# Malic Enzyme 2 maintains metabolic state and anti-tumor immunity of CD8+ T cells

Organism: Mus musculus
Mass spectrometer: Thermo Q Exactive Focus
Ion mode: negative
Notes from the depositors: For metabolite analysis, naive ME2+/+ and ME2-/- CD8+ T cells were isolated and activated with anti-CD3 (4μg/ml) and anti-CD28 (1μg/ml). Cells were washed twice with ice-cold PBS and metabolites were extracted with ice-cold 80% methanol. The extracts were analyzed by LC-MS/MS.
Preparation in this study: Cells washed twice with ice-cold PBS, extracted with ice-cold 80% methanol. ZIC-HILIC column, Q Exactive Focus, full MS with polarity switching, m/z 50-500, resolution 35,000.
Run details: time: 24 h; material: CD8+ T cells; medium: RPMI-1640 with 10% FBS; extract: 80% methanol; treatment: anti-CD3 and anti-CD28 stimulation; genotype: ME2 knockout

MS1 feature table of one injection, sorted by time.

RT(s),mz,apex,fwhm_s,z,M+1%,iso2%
1305,87.009,2.4e5,589,-,-,-
1305,178.984,2.2e5,17,-,-,-
1305,74.025,2.0e5,142,-,-,-
1306,154.948,1.5e6,7,-,-,-
1306,202.027,2.4e5,12,-,-,-
1309,115.040,8.0e5,5,-,-,-
1309,194.940,1.5e5,13,-,-,-
1311,176.984,5.5e5,14,-,-,-
1313,96.970,9.7e5,8,-,-,-
1314,115.040,8.3e5,12,-,-,-
1314,85.004,5.2e5,4,-,-,-
1314,78.959,4.8e5,9,-,-,-
1315,83.025,9.6e5,9,-,-,-
1315,138.020,5.0e5,122,-,-,-
1316,98.025,7.1e5,8,-,-,-
1316,166.984,5.4e5,6,-,-,-
1316,194.940,1.6e5,7,-,-,-
1317,196.995,1.5e6,73,-,-,-
1318,73.030,4.9e5,8,-,-,-
1318,202.027,2.2e5,12,-,-,-
1319,154.948,1.8e6,12,-,-,-
1319,75.009,1.4e6,21,-,-,-
1320,83.025,8.7e5,6,-,-,-
1320,155.002,8.6e5,13,-,-,-
1320,166.984,5.7e5,5,-,-,-
1321,96.970,1.0e6,9,-,-,-
1322,115.040,7.5e5,4,-,-,-
1324,76.970,1.5e6,5,-,-,-
1324,115.040,8.2e5,5,-,-,-
1325,166.984,5.4e5,4,-,-,-
1326,176.984,5.7e5,8,-,-,-
1326,270.927,1.6e5,321,-,-,-
1326,202.027,1.8e5,18,-,-,-
1327,155.002,8.8e5,9,-,-,-
1327,185.119,1.5e5,348,-,-,-
1328,83.025,8.3e5,7,-,-,-
1331,166.984,5.5e5,7,-,-,-
1332,85.005,5.2e5,5,-,-,-
1334,176.936,6.1e5,13,-,-,-
1334,176.984,5.4e5,21,-,-,-
